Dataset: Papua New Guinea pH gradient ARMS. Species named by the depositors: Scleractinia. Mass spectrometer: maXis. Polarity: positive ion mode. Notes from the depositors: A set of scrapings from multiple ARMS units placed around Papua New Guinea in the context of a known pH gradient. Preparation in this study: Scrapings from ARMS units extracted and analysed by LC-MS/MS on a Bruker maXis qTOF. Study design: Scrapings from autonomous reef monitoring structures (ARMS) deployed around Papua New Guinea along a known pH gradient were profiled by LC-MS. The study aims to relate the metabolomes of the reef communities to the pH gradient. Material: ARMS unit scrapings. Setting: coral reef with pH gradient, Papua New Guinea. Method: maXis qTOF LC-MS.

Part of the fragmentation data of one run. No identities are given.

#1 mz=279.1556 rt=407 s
'94.0198': 0.248
'95.0842': 0.204
'107.0829': 0.221
'128.9530': 0.190
'130.9997': 0.527
'136.9915': 0.187
'149.0244': 1.000
'150.8427': 0.187
'165.0410': 0.224
'184.9743': 0.211
'189.0842': 0.211
'205.0793': 0.228
'257.1456': 0.218
'275.0576': 0.204

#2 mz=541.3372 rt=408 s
'173.1255': 0.067
'175.1556': 0.060
'185.0467': 0.078
'213.0534': 0.054
'297.0994': 0.060
'300.8918': 0.055
'351.1943': 0.061
'371.0712': 0.060
'392.2910': 0.067
'426.2207': 0.064
'433.9098': 0.069
'465.3235': 0.056
'499.3682': 0.066
'541.3340': 1.000

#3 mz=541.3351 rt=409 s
'133.0856': 0.125
'173.0835': 0.130
'201.9678': 0.165
'228.0152': 0.145
'270.1783': 0.128
'300.9055': 0.160
'305.2086': 0.125
'321.2552': 0.168
'386.4747': 0.153
'395.4824': 0.135
'406.2489': 0.135
'427.1826': 0.130
'463.2735': 0.145
'541.3347': 1.000

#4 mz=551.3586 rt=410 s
'137.1292': 0.103
'184.0690': 0.235
'193.0542': 0.099
'202.2111': 0.095
'206.0898': 0.101
'262.9242': 0.173
'263.1906': 0.099
'290.0950': 0.122
'340.8214': 0.101
'402.2354': 0.107
'411.2343': 0.132
'485.2815': 0.124
'549.3668': 0.134
'551.3549': 1.000

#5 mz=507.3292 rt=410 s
'155.0617': 0.112
'161.1349': 0.110
'189.9914': 0.129
'199.0875': 0.129
'289.2448': 0.123
'336.8831': 0.112
'353.1850': 0.150
'383.1951': 0.160
'423.2960': 0.117
'463.2778': 0.112
'467.2246': 0.121
'467.3023': 0.110
'467.3455': 0.137
'507.3257': 1.000

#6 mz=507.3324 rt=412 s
'157.0851': 0.114
'255.1195': 0.118
'263.1576': 0.100
'276.0616': 0.110
'319.2348': 0.114
'324.8923': 0.146
'333.2464': 0.114
'371.1721': 0.145
'382.1896': 0.114
'389.3036': 0.098
'421.3236': 0.106
'450.2780': 0.131
'505.3311': 0.127
'507.3261': 1.000

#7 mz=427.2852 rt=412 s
'95.0828': 0.113
'109.0618': 0.133
'121.0961': 0.280
'133.0996': 0.155
'135.1173': 0.115
'137.0912': 0.120
'161.1314': 1.000
'163.0843': 0.116
'163.1105': 0.225
'187.1445': 0.122
'271.2037': 0.173
'297.1848': 0.127
'299.2030': 0.332
'427.2833': 0.190

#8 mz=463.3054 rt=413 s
'112.0487': 0.166
'164.1213': 0.116
'194.9340': 0.168
'207.0986': 0.110
'222.1855': 0.110
'295.1560': 0.138
'340.2394': 0.105
'343.1752': 0.108
'380.2076': 0.122
'417.2718': 0.119
'460.3976': 0.221
'461.2259': 0.119
'461.3970': 0.155
'463.3005': 1.000

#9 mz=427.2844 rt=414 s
'129.0658': 0.400
'134.1064': 0.593
'137.0588': 0.380
'157.1049': 0.407
'161.1314': 1.000
'162.1388': 0.573
'163.1457': 0.447
'171.1143': 0.680
'192.1448': 0.400
'227.1826': 0.400
'229.1591': 0.380
'271.2021': 0.440
'299.1979': 0.380
'307.1504': 0.493

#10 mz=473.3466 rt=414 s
'109.1043': 0.131
'189.0947': 0.110
'190.1307': 0.120
'219.0969': 0.076
'237.0977': 0.114
'245.0826': 0.099
'257.1386': 0.076
'273.1788': 0.076
'289.2200': 0.103
'294.1758': 0.109
'387.1582': 0.097
'392.2263': 0.093
'463.1733': 0.082
'473.3436': 1.000

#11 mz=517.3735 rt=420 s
'144.1025': 0.133
'195.0085': 0.109
'199.0218': 0.123
'236.1495': 0.113
'285.1298': 0.111
'339.2842': 0.476
'340.2908': 0.199
'473.0611': 0.115
'498.4074': 0.127
'512.8892': 0.117
'514.4138': 0.337
'515.1362': 0.135
'515.3261': 0.339
'517.3690': 1.000

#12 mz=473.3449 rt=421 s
'121.0393': 0.064
'123.1195': 0.083
'139.0445': 0.069
'146.0441': 0.061
'164.1551': 0.072
'193.1259': 0.078
'194.9362': 0.060
'200.9478': 0.069
'218.9498': 0.053
'281.2247': 0.057
'285.2675': 0.049
'347.1921': 0.057
'471.2706': 0.053
'473.3458': 1.000

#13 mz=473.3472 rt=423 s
'140.1420': 0.164
'158.9605': 0.134
'173.0774': 0.149
'194.1138': 0.149
'200.9558': 0.119
'219.1669': 0.101
'254.0329': 0.101
'271.1526': 0.106
'281.2269': 0.136
'318.8751': 0.129
'348.9248': 0.114
'423.1301': 0.121
'443.1262': 0.124
'473.3430': 1.000

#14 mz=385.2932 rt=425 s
'117.0653': 0.081
'189.0184': 0.066
'214.9102': 0.084
'230.9088': 0.070
'271.0518': 0.072
'287.1358': 0.061
'289.1425': 0.074
'320.2243': 0.095
'323.1227': 0.124
'326.2139': 0.057
'337.2075': 0.075
'350.3771': 0.108
'383.2527': 0.140
'385.2915': 1.000

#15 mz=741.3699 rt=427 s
'158.9648': 0.168
'226.9538': 0.220
'246.9433': 0.184
'262.9390': 0.178
'288.9293': 0.281
'297.2409': 0.443
'336.9113': 0.210
'338.9675': 0.191
'353.9175': 0.197
'367.2157': 0.236
'372.8972': 0.246
'401.2299': 0.168
'453.1671': 0.172
'741.3659': 1.000

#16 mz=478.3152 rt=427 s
'145.1026': 0.132
'170.0435': 0.352
'289.1932': 0.153
'331.2802': 0.142
'341.2064': 0.159
'346.1022': 0.148
'349.2773': 0.180
'350.2674': 0.185
'383.9152': 0.132
'421.2664': 0.167
'460.3213': 0.164
'475.2921': 0.137
'476.3514': 0.188
'478.3140': 1.000

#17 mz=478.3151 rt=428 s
'111.0382': 0.166
'152.0258': 0.320
'170.0441': 0.335
'171.0419': 0.154
'213.1230': 0.166
'238.9316': 0.172
'272.9495': 0.151
'279.2293': 0.176
'304.2601': 0.179
'345.1115': 0.163
'349.2721': 0.292
'417.2371': 0.169
'460.3023': 0.169
'478.3118': 1.000

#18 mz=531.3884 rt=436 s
'98.0667': 0.086
'109.0982': 0.094
'194.9248': 0.096
'251.1173': 0.111
'262.9220': 0.124
'266.2856': 0.091
'331.2294': 0.094
'331.2584': 0.083
'343.8805': 0.086
'443.3409': 0.086
'470.4752': 0.083
'471.2525': 0.097
'473.2940': 0.092
'531.3862': 1.000

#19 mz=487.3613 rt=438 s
'143.1219': 0.059
'172.0476': 0.060
'173.0764': 0.058
'200.9529': 0.060
'221.1902': 0.064
'282.8986': 0.064
'292.9177': 0.057
'305.1554': 0.057
'447.2863': 0.299
'448.2905': 0.062
'463.2717': 0.059
'465.3008': 0.084
'466.3054': 0.067
'487.3587': 1.000

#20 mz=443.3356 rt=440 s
'106.8997': 0.082
'107.9683': 0.103
'124.9548': 0.096
'129.0729': 0.082
'137.0964': 0.079
'143.0817': 0.088
'297.1830': 0.068
'298.2115': 0.074
'324.1685': 0.076
'327.2683': 0.066
'353.1957': 0.076
'400.1739': 0.068
'441.2568': 0.065
'443.3345': 1.000

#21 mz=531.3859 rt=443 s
'123.1194': 0.160
'197.0815': 0.122
'198.9887': 0.160
'206.8958': 0.137
'214.9161': 0.144
'262.9189': 0.329
'324.8960': 0.124
'327.9200': 0.122
'343.1936': 0.124
'365.2163': 0.124
'411.1786': 0.205
'431.1685': 0.134
'473.3072': 0.142
'531.3846': 1.000

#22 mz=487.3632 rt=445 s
'128.9482': 0.078
'137.0960': 0.110
'188.9962': 0.095
'217.0421': 0.090
'217.9490': 0.095
'275.8695': 0.085
'285.1726': 0.082
'294.0976': 0.088
'317.0584': 0.078
'338.2090': 0.107
'427.2508': 0.087
'459.2495': 0.085
'485.1962': 0.087
'487.3584': 1.000

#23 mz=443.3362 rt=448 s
'118.0619': 0.146
'123.1146': 0.139
'128.9548': 0.154
'189.0889': 0.134
'214.0090': 0.131
'299.2387': 0.149
'305.0401': 0.086
'309.2255': 0.114
'326.8854': 0.091
'354.1974': 0.114
'366.9287': 0.096
'425.3312': 0.093
'441.1215': 0.126
'443.3297': 1.000

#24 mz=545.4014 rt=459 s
'135.1060': 0.089
'179.0665': 0.095
'193.0835': 0.090
'219.0607': 0.109
'226.9482': 0.089
'309.1204': 0.127
'347.2721': 0.097
'365.3710': 0.099
'441.2259': 0.090
'458.2256': 0.087
'475.3210': 0.149
'479.2560': 0.122
'511.4768': 0.097
'545.3995': 1.000

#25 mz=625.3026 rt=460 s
'220.9354': 0.152
'237.1649': 0.144
'249.1746': 0.155
'263.1183': 0.138
'309.0962': 0.204
'323.2578': 0.147
'336.8777': 0.147
'336.9435': 0.135
'339.1976': 0.164
'375.2097': 0.144
'376.8770': 0.164
'379.3460': 0.147
'553.2858': 0.138
'625.2952': 1.000

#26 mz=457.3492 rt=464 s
'159.1221': 0.081
'179.0697': 0.053
'203.0661': 0.093
'283.2637': 0.061
'293.1835': 0.066
'295.2061': 0.076
'299.1878': 0.053
'313.2007': 0.063
'331.2184': 0.055
'353.1839': 0.057
'367.2155': 0.055
'397.2126': 0.055
'417.2522': 0.052
'457.3484': 1.000

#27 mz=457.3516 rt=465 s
'189.0448': 0.076
'193.1136': 0.051
'197.0805': 0.063
'259.1202': 0.056
'294.1851': 0.081
'295.1929': 0.064
'311.1949': 0.064
'313.2170': 0.075
'414.2678': 0.053
'455.1627': 0.058
'455.2521': 0.059
'455.3014': 0.123
'455.3540': 0.058
'457.3456': 1.000

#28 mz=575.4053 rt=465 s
'163.1433': 0.083
'173.0744': 0.139
'223.1086': 0.074
'237.2134': 0.073
'243.9458': 0.099
'273.1186': 0.083
'291.2261': 0.074
'299.1944': 1.000
'300.1960': 0.416
'327.1836': 0.094
'329.2099': 0.070
'484.4278': 0.074
'554.4357': 0.071
'572.4336': 0.075

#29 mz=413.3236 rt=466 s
'127.1148': 0.123
'179.1064': 0.088
'189.1299': 0.105
'190.9957': 0.146
'263.1439': 0.125
'275.0267': 0.090
'293.1725': 0.172
'299.1961': 0.113
'302.8367': 0.105
'313.2063': 0.098
'367.1930': 0.117
'368.2526': 0.098
'371.1992': 0.088
'413.3215': 1.000

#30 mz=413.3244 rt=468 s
'150.1266': 0.100
'198.0401': 0.107
'200.0615': 0.130
'205.0326': 0.156
'278.9116': 0.103
'288.8740': 0.114
'300.1306': 0.107
'311.1248': 0.093
'321.1210': 0.110
'347.2198': 0.096
'367.1901': 0.308
'368.2013': 0.121
'399.2128': 0.084
'413.3192': 1.000

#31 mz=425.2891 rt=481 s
'112.0848': 0.098
'133.1058': 0.137
'189.0150': 0.082
'220.9390': 0.088
'238.7341': 0.073
'242.9438': 0.129
'252.1242': 0.096
'287.1895': 0.071
'288.9258': 0.090
'301.1325': 0.088
'325.2654': 0.076
'358.1571': 0.071
'387.7617': 0.096
'425.2892': 1.000

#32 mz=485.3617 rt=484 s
'158.9595': 0.092
'210.9235': 0.088
'262.9260': 0.111
'267.9453': 0.084
'323.2166': 0.109
'331.1905': 0.113
'349.1720': 0.109
'350.2141': 0.084
'418.3438': 0.100
'419.1827': 0.071
'467.2315': 0.079
'482.3135': 0.086
'483.3281': 0.065
'485.3619': 1.000

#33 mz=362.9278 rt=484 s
'107.9705': 0.288
'158.9646': 1.000
'221.1081': 0.337
'226.9522': 0.595
'246.9221': 0.239
'249.1853': 0.307
'294.9626': 0.288
'301.1680': 0.331
'318.9087': 0.282
'319.1824': 0.245
'344.1436': 0.374
'345.2225': 0.270
'361.2430': 0.270
'361.3783': 0.252

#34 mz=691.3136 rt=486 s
'158.9690': 0.136
'200.9502': 0.141
'202.9895': 0.126
'216.9162': 0.133
'226.9534': 0.129
'243.9406': 0.126
'244.9363': 0.160
'285.9262': 0.150
'353.9099': 0.143
'415.0760': 0.112
'526.8597': 0.114
'535.2297': 0.129
'592.4358': 0.119
'691.3047': 1.000

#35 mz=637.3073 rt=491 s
'226.9568': 0.093
'393.0893': 0.201
'395.1030': 0.050
'461.2116': 0.044
'525.1807': 0.210
'526.1818': 0.138
'527.1934': 0.058
'552.2731': 0.065
'561.2162': 0.051
'581.2460': 1.000
'582.2462': 0.331
'583.2393': 0.088
'624.2594': 0.045
'637.3068': 0.340

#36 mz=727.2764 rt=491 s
'158.9621': 0.200
'226.9502': 0.126
'245.8914': 0.100
'285.9308': 0.104
'290.9264': 0.117
'331.1329': 0.139
'336.9200': 0.122
'375.2197': 0.115
'393.2577': 0.107
'418.9021': 0.107
'605.2715': 0.113
'659.2849': 1.000
'660.2931': 0.215
'727.2779': 0.250

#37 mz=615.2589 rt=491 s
'158.9633': 0.045
'209.0175': 0.048
'226.9558': 0.062
'248.9122': 0.048
'288.9168': 0.058
'298.9102': 0.048
'324.8972': 0.045
'441.2749': 0.065
'539.2424': 1.000
'539.3839': 0.048
'540.2471': 0.307
'541.2476': 0.103
'549.3860': 0.047
'615.2624': 0.045

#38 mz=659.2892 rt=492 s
'155.1086': 0.076
'201.9506': 0.070
'349.2050': 0.059
'373.9016': 0.062
'405.3504': 0.059
'459.0334': 0.061
'473.8968': 0.061
'483.1744': 0.084
'489.3141': 0.072
'533.2435': 0.088
'537.8996': 0.072
'587.9212': 0.067
'657.4268': 0.061
'659.2877': 1.000

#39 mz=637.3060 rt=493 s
'226.9532': 0.212
'241.1855': 0.239
'291.1430': 0.224
'337.0220': 0.345
'393.0880': 0.388
'525.1777': 0.552
'526.1712': 0.221
'552.2756': 0.324
'561.2409': 0.242
'581.2438': 1.000
'581.3142': 0.239
'582.2495': 0.321
'583.2501': 0.267
'637.3093': 0.473

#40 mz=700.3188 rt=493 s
'158.9668': 0.204
'221.1700': 0.175
'226.9510': 0.558
'226.9800': 0.201
'288.9128': 0.244
'294.9380': 0.399
'362.9193': 0.210
'430.9117': 0.339
'539.2316': 0.259
'594.1871': 0.172
'659.2902': 1.000
'659.4512': 0.181
'660.2880': 0.802
'661.2761': 0.293

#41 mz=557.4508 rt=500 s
'173.0730': 0.200
'200.9556': 0.113
'216.9288': 0.216
'255.0841': 0.109
'301.2104': 1.000
'302.1483': 0.101
'302.2127': 0.386
'421.3024': 0.172
'427.1684': 0.105
'500.4204': 0.105
'519.2849': 0.105
'523.9849': 0.103
'542.4127': 0.107
'555.3093': 0.097

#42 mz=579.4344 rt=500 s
'223.1478': 0.094
'231.7771': 0.099
'235.1312': 0.092
'286.9363': 0.116
'301.2098': 1.000
'301.2530': 0.109
'302.1811': 0.105
'302.2192': 0.210
'304.9055': 0.116
'349.2039': 0.094
'354.3476': 0.116
'373.3156': 0.127
'503.2738': 0.122
'539.2561': 0.116

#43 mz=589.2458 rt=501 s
'158.9670': 0.177
'175.1530': 0.133
'301.2094': 0.114
'323.9934': 0.120
'398.8856': 0.116
'402.8744': 0.143
'527.2029': 0.186
'543.2314': 0.176
'543.2668': 0.171
'545.2549': 0.529
'586.3642': 0.127
'587.2280': 0.696
'587.5489': 0.127
'589.2473': 1.000

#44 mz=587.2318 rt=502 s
'128.9488': 0.341
'200.9538': 0.353
'226.9377': 0.335
'244.9498': 0.335
'400.2465': 0.329
'470.2093': 0.353
'520.1679': 0.299
'520.3041': 0.353
'522.1579': 0.359
'527.1907': 0.311
'544.2542': 0.347
'553.8362': 0.377
'585.3531': 0.353
'587.2336': 1.000

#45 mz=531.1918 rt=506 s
'121.0982': 0.176
'158.9632': 0.164
'190.9165': 0.207
'220.1437': 0.140
'237.1132': 0.155
'250.1499': 0.195
'319.1921': 0.204
'324.9030': 0.179
'327.2262': 1.000
'328.2309': 0.234
'394.1209': 0.146
'473.3155': 0.158
'513.3930': 0.140
'529.5126': 0.176

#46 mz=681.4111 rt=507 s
'107.9662': 0.114
'158.9642': 0.136
'226.9552': 0.148
'257.9249': 0.121
'273.1827': 0.109
'281.8991': 0.129
'450.3039': 0.169
'464.2157': 0.124
'477.2298': 0.141
'483.1921': 0.117
'527.3119': 0.209
'528.3287': 0.164
'621.4030': 0.114
'681.4129': 1.000

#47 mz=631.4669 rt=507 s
'158.9646': 0.171
'226.9508': 0.331
'227.9577': 0.103
'261.1568': 0.112
'288.9248': 0.118
'294.9382': 0.095
'327.1782': 0.103
'327.2257': 1.000
'328.2252': 0.635
'329.2379': 0.101
'348.2646': 0.114
'362.9229': 0.095
'629.3451': 0.154
'631.4700': 0.095

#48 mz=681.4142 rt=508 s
'221.1313': 0.092
'336.9298': 0.103
'382.2132': 0.101
'439.3817': 0.097
'458.9476': 0.097
'490.9041': 0.104
'509.2801': 0.092
'512.3118': 0.097
'527.3185': 0.183
'590.3658': 0.104
'603.3900': 0.094
'621.3958': 0.095
'622.4041': 0.094
'681.4122': 1.000

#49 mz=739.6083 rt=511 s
'191.9391': 0.119
'200.9544': 0.122
'226.9498': 0.124
'265.9624': 0.140
'310.9312': 0.140
'311.9603': 0.153
'321.1275': 0.135
'330.9088': 0.146
'333.9533': 0.130
'381.2965': 1.000
'382.3056': 0.423
'385.1504': 0.122
'429.2552': 0.148
'737.4875': 0.119

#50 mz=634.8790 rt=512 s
'158.9632': 0.372
'226.9512': 1.000
'227.9435': 0.147
'228.9627': 0.171
'278.9188': 0.156
'294.9338': 0.150
'308.8793': 0.147
'336.9398': 0.201
'362.9258': 0.286
'377.2209': 0.162
'378.2769': 0.150
'383.2283': 0.156
'430.9153': 0.372
'454.8241': 0.162

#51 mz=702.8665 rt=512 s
'121.1002': 0.150
'184.0762': 0.147
'226.9513': 1.000
'227.0863': 0.147
'253.1487': 0.169
'288.9286': 0.155
'294.9389': 0.260
'301.2044': 0.167
'362.9234': 0.291
'425.8980': 0.153
'442.8037': 0.153
'451.1812': 0.144
'507.2864': 0.164
'699.9659': 0.147

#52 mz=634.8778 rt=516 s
'158.9704': 0.121
'158.9799': 0.178
'183.1246': 0.131
'226.9490': 1.000
'227.9575': 0.123
'239.9566': 0.131
'262.9188': 0.116
'277.1076': 0.156
'313.1867': 0.153
'385.2110': 0.121
'385.2383': 0.143
'430.9371': 0.138
'433.9542': 0.123
'436.8824': 0.128

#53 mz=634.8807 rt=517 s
'147.1231': 0.112
'158.9592': 0.114
'163.0725': 0.110
'217.1944': 0.141
'226.9523': 1.000
'227.9552': 0.204
'277.1698': 0.114
'286.9091': 0.143
'294.9319': 0.132
'368.9025': 0.096
'431.9116': 0.103
'452.8949': 0.105
'552.2693': 0.105
'633.3384': 0.114

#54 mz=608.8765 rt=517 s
'93.0686': 0.122
'135.0079': 0.220
'181.0965': 0.115
'200.9519': 1.000
'209.0737': 0.096
'226.9530': 0.143
'339.2892': 0.128
'357.2643': 0.091
'431.2583': 0.089
'434.8951': 0.098
'438.8466': 0.094
'465.3511': 0.113
'470.3403': 0.100
'606.4925': 0.109

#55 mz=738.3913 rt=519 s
'109.1025': 0.115
'265.1020': 0.096
'265.9549': 0.096
'279.1891': 0.101
'309.1254': 0.122
'362.9294': 0.145
'381.2949': 0.246
'398.9169': 0.096
'496.8711': 0.105
'541.8908': 0.096
'548.0887': 0.099
'686.4471': 0.108
'735.4829': 0.190
'738.3897': 1.000

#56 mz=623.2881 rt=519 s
'155.0788': 0.158
'200.9483': 0.192
'216.9175': 0.182
'217.9408': 0.148
'226.9520': 0.262
'282.9047': 0.134
'410.2738': 0.134
'545.2584': 0.197
'555.2970': 0.141
'575.3745': 0.129
'587.3470': 0.155
'605.2740': 0.405
'606.2752': 0.163
'623.2846': 1.000

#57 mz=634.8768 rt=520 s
'137.1360': 0.223
'158.9653': 0.504
'226.9512': 1.000
'260.9126': 0.133
'277.1411': 0.139
'294.9391': 0.128
'362.8510': 0.133
'362.9279': 0.287
'382.8870': 0.177
'385.2480': 0.188
'419.3615': 0.156
'438.2231': 0.142
'461.2747': 0.151
'499.2340': 0.133

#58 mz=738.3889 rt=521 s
'158.9671': 0.157
'216.9142': 0.137
'340.2010': 0.140
'375.3353': 0.152
'381.2903': 0.142
'394.2410': 0.150
'395.9143': 0.137
'401.2106': 0.145
'419.3050': 0.137
'525.3188': 0.145
'684.4384': 0.179
'685.3964': 0.137
'686.4464': 0.169
'738.3878': 1.000

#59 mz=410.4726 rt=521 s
'95.0864': 0.055
'120.9892': 0.060
'123.0381': 0.069
'165.1591': 0.076
'177.0865': 0.066
'186.2166': 0.048
'187.9206': 0.069
'229.1949': 0.087
'235.1294': 0.050
'242.2855': 0.133
'271.3116': 0.077
'349.1909': 0.070
'371.1591': 0.061
'410.4727': 1.000

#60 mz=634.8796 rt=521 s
'158.9638': 0.322
'193.1125': 0.132
'226.9524': 1.000
'227.9534': 0.284
'294.9395': 0.203
'295.9413': 0.137
'327.9535': 0.119
'337.1631': 0.137
'362.9269': 0.193
'378.9026': 0.127
'430.2324': 0.122
'532.7943': 0.145
'533.7456': 0.140
'632.5010': 0.129

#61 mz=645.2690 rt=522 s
'158.9645': 0.172
'173.0757': 0.182
'175.1030': 0.204
'200.9500': 0.224
'236.9302': 0.185
'288.9301': 0.166
'304.9111': 0.166
'325.0799': 0.204
'336.9270': 0.188
'521.8848': 0.156
'627.2610': 0.227
'627.4156': 0.351
'642.4248': 0.195
'645.2720': 1.000

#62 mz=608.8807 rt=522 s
'106.9658': 0.168
'153.0509': 0.174
'200.9526': 1.000
'222.9052': 0.174
'226.9468': 0.232
'239.9696': 0.194
'240.2318': 0.171
'249.1099': 0.210
'266.9592': 0.171
'336.9256': 0.223
'337.8446': 0.177
'337.9250': 0.255
'378.9178': 0.197
'407.3087': 0.168

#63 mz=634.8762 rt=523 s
'107.9677': 0.128
'158.9618': 0.252
'226.9506': 1.000
'227.9565': 0.090
'294.9262': 0.090
'336.1833': 0.086
'362.9238': 0.104
'366.9129': 0.085
'389.0703': 0.086
'422.9041': 0.115
'454.1655': 0.097
'456.6799': 0.099
'498.8754': 0.104
'631.4904': 0.083

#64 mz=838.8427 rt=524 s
'158.9581': 0.286
'158.9809': 0.171
'200.9494': 0.156
'226.9507': 0.616
'362.9241': 0.708
'430.8484': 0.165
'430.9169': 1.000
'431.9231': 0.162
'496.8771': 0.162
'498.8950': 0.292
'570.8876': 0.178
'707.8479': 0.159
'767.0875': 0.181
'767.5671': 0.203

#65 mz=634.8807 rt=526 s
'158.9626': 0.443
'226.9517': 1.000
'228.9591': 0.141
'229.9510': 0.147
'281.1875': 0.180
'294.9364': 0.166
'306.1960': 0.136
'336.9212': 0.144
'341.9236': 0.147
'362.9349': 0.266
'403.2288': 0.136
'430.9246': 0.186
'441.8838': 0.172
'562.2069': 0.183

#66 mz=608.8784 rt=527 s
'158.9565': 0.162
'200.9501': 1.000
'201.9499': 0.140
'265.9564': 0.137
'271.9830': 0.112
'287.0379': 0.135
'294.9378': 0.110
'419.3120': 0.170
'446.9100': 0.115
'466.8001': 0.117
'518.8505': 0.127
'539.3124': 0.110
'572.3746': 0.142
'576.3699': 0.170

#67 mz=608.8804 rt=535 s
'158.9588': 0.165
'200.9516': 1.000
'202.1593': 0.152
'226.9483': 0.488
'271.0086': 0.158
'271.9760': 0.165
'310.9199': 0.227
'336.9263': 0.168
'353.2022': 0.155
'404.9005': 0.171
'404.9325': 0.174
'606.3937': 0.155
'606.4212': 0.180
'607.2946': 0.329

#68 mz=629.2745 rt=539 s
'200.9587': 0.126
'226.9518': 0.099
'288.9221': 0.107
'310.9190': 0.119
'345.2214': 0.109
'362.9186': 0.103
'420.8840': 0.085
'437.2146': 0.091
'465.1932': 0.095
'469.2025': 0.085
'491.1638': 0.087
'627.3536': 0.087
'627.4733': 0.111
'629.2723': 1.000

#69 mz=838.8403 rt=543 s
'158.9642': 0.115
'173.0820': 0.125
'226.9485': 0.258
'228.9548': 0.111
'290.7437': 0.139
'362.9237': 0.394
'364.9364': 0.107
'385.2047': 0.167
'404.9122': 0.117
'430.9111': 1.000
'431.9265': 0.109
'498.9017': 0.143
'517.2846': 0.123
'634.8597': 0.109

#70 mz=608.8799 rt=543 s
'200.9520': 1.000
'226.9493': 0.182
'227.0315': 0.134
'228.9578': 0.142
'336.9284': 0.290
'381.2153': 0.134
'440.2428': 0.155
'446.8948': 0.140
'541.8126': 0.150
'547.2720': 0.232
'576.8749': 0.203
'606.1130': 0.161
'606.2747': 0.224
'607.2896': 0.805

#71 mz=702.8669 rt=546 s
'140.9610': 0.167
'216.9278': 0.133
'226.9497': 1.000
'280.8936': 0.232
'294.9422': 0.526
'352.9069': 0.164
'362.9231': 0.396
'363.9389': 0.201
'430.9199': 0.281
'446.9095': 0.156
'498.9056': 0.253
'566.8925': 0.146
'568.7848': 0.151
'654.8301': 0.146

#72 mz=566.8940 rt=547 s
'132.9111': 0.145
'158.9623': 0.425
'171.1123': 0.110
'207.1197': 0.095
'226.9516': 1.000
'230.9457': 0.127
'248.1559': 0.104
'249.1444': 0.093
'263.1326': 0.120
'294.9451': 0.100
'301.2233': 0.145
'324.1762': 0.100
'438.2945': 0.139
'522.5893': 0.112

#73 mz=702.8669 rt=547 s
'158.9673': 0.114
'216.9199': 0.103
'226.9510': 1.000
'227.9574': 0.103
'294.9352': 0.165
'296.8799': 0.099
'310.9094': 0.120
'333.1202': 0.095
'362.9270': 0.116
'381.3080': 0.103
'408.9853': 0.093
'420.8878': 0.110
'430.9123': 0.127
'498.8168': 0.101

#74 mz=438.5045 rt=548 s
'107.9664': 0.054
'129.9859': 0.063
'173.0835': 0.046
'174.9476': 0.064
'187.2173': 0.057
'200.9537': 0.087
'213.2393': 0.043
'242.2843': 0.102
'268.9431': 0.052
'270.3124': 0.040
'397.2655': 0.045
'417.2861': 0.056
'422.3630': 0.041
'438.5024': 1.000

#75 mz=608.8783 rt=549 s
'200.9523': 0.417
'226.9499': 0.345
'336.9261': 1.000
'338.9470': 0.140
'362.9273': 0.107
'404.9177': 0.225
'428.2781': 0.107
'430.9082': 0.192
'472.9046': 0.136
'474.9081': 0.124
'474.9558': 0.120
'494.2098': 0.110
'606.8985': 0.109
'607.2822': 0.169

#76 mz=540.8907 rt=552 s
'129.9877': 0.140
'158.9614': 0.221
'200.9526': 1.000
'201.9540': 0.170
'207.0903': 0.115
'226.9491': 0.206
'360.3185': 0.128
'360.3789': 0.098
'393.2757': 0.103
'472.3071': 0.148
'501.3519': 0.120
'501.3965': 0.120
'534.8475': 0.125
'538.5759': 0.110

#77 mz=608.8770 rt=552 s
'107.9660': 0.130
'200.9516': 1.000
'200.9826': 0.137
'226.9500': 0.228
'235.1253': 0.120
'265.9608': 0.115
'266.9647': 0.137
'268.9427': 0.141
'336.9263': 0.352
'360.3109': 0.146
'362.9185': 0.117
'446.9098': 0.122
'607.2621': 0.124
'607.2914': 0.348

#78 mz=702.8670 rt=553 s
'158.9627': 0.295
'218.8557': 0.119
'226.9512': 1.000
'294.9430': 0.289
'295.9477': 0.119
'353.9071': 0.119
'360.3210': 0.134
'361.3160': 0.248
'361.3375': 0.185
'362.3293': 0.113
'362.9281': 0.348
'365.1472': 0.123
'430.9149': 0.174
'569.3090': 0.119

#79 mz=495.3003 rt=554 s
'90.9767': 0.054
'158.9648': 0.125
'200.9609': 0.029
'226.9489': 0.077
'244.8439': 0.050
'334.8446': 0.032
'357.1537': 0.081
'360.3314': 0.045
'393.2963': 0.028
'488.3955': 0.037
'493.2766': 0.045
'493.3163': 0.035
'493.3517': 0.034
'495.2993': 1.000

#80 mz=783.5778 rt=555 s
'200.9595': 0.056
'226.9532': 0.124
'243.9603': 0.070
'309.1261': 0.051
'310.9392': 0.053
'346.4109': 0.053
'362.9225': 0.081
'393.2961': 1.000
'394.2992': 0.353
'413.2642': 0.541
'414.2674': 0.162
'443.3678': 0.056
'463.1584': 0.059
'781.5425': 0.073

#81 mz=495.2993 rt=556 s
'129.9878': 0.098
'136.0775': 0.093
'158.9640': 0.328
'193.0786': 0.074
'223.0532': 0.082
'226.9514': 0.221
'352.8700': 0.062
'357.2769': 0.072
'373.7818': 0.082
'381.2954': 0.064
'385.2384': 0.067
'429.1830': 0.090
'493.2466': 0.082
'495.2999': 1.000

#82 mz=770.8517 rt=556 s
'216.9281': 0.112
'226.9512': 1.000
'294.9438': 0.233
'362.9252': 0.595
'399.2027': 0.141
'413.2625': 0.219
'414.2577': 0.195
'430.9124': 0.555
'432.9598': 0.114
'498.9070': 0.130
'499.8295': 0.110
'634.8737': 0.103
'701.3849': 0.128
'702.7982': 0.123

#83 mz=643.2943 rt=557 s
'107.9640': 0.189
'158.9664': 0.265
'195.1275': 0.210
'226.9522': 0.454
'242.9407': 0.219
'243.9250': 0.286
'243.9460': 0.193
'304.2591': 0.189
'305.2563': 0.227
'411.8102': 0.265
'569.8345': 0.231
'606.3615': 0.336
'641.3372': 0.193
'643.2880': 1.000

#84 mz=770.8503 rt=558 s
'150.1262': 0.139
'158.9754': 0.137
'159.9642': 0.122
'200.9548': 0.159
'226.9481': 1.000
'294.9437': 0.139
'295.9605': 0.156
'362.9236': 0.487
'363.9239': 0.122
'364.8281': 0.125
'413.2826': 0.144
'430.9090': 0.479
'433.3156': 0.127
'498.9092': 0.196

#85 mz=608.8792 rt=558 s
'129.9809': 0.167
'158.9655': 0.122
'162.0957': 0.109
'184.8928': 0.148
'200.9522': 1.000
'226.9517': 0.134
'239.1186': 0.099
'264.9362': 0.103
'319.1956': 0.111
'336.9259': 0.118
'336.9696': 0.115
'352.8809': 0.109
'434.8913': 0.097
'514.9001': 0.120

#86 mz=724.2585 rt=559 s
'226.9452': 0.137
'227.9483': 0.070
'336.9280': 0.087
'378.9088': 0.058
'386.2270': 0.064
'393.2972': 0.061
'408.8592': 0.063
'521.3148': 0.059
'683.2319': 1.000
'684.2286': 0.361
'684.3795': 0.068
'685.2313': 0.416
'686.2253': 0.110
'701.2261': 0.070

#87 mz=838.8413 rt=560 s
'158.9660': 0.287
'174.9370': 0.167
'226.9507': 0.954
'227.9581': 0.201
'271.9838': 0.210
'362.9266': 0.466
'362.9693': 0.188
'430.9148': 1.000
'431.9144': 0.256
'498.8970': 0.287
'566.8879': 0.179
'634.8904': 0.164
'835.5970': 0.179
'836.5665': 0.259

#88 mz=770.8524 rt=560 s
'176.9698': 0.121
'200.9550': 0.158
'226.9517': 1.000
'228.9508': 0.153
'287.1635': 0.158
'294.9402': 0.164
'362.9227': 0.965
'430.9143': 0.708
'441.2787': 0.150
'498.9001': 0.161
'546.4692': 0.118
'596.2514': 0.123
'642.1473': 0.145
'728.2247': 0.121

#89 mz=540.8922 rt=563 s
'129.9926': 0.122
'158.9594': 0.103
'173.0756': 0.117
'174.9501': 0.150
'200.9546': 1.000
'207.1368': 0.122
'226.9421': 0.167
'245.0772': 0.092
'273.9698': 0.150
'296.9929': 0.131
'301.2093': 0.111
'336.9268': 0.117
'409.1743': 0.094
'409.2267': 0.114

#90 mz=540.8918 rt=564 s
'129.9884': 0.097
'158.9630': 0.210
'174.9585': 0.086
'179.0653': 0.126
'200.9529': 1.000
'201.9539': 0.115
'206.1360': 0.102
'242.9389': 0.104
'243.9450': 0.141
'270.9842': 0.108
'336.9253': 0.126
'369.3487': 0.084
'537.5925': 0.132
'538.5975': 0.174

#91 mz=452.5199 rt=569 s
'123.1217': 0.052
'180.9819': 0.093
'195.0972': 0.126
'216.9223': 0.112
'226.9528': 0.093
'230.9301': 0.110
'243.2886': 0.151
'337.1528': 0.162
'349.2271': 0.118
'410.2654': 0.063
'413.3105': 0.112
'415.2103': 0.071
'452.5161': 1.000
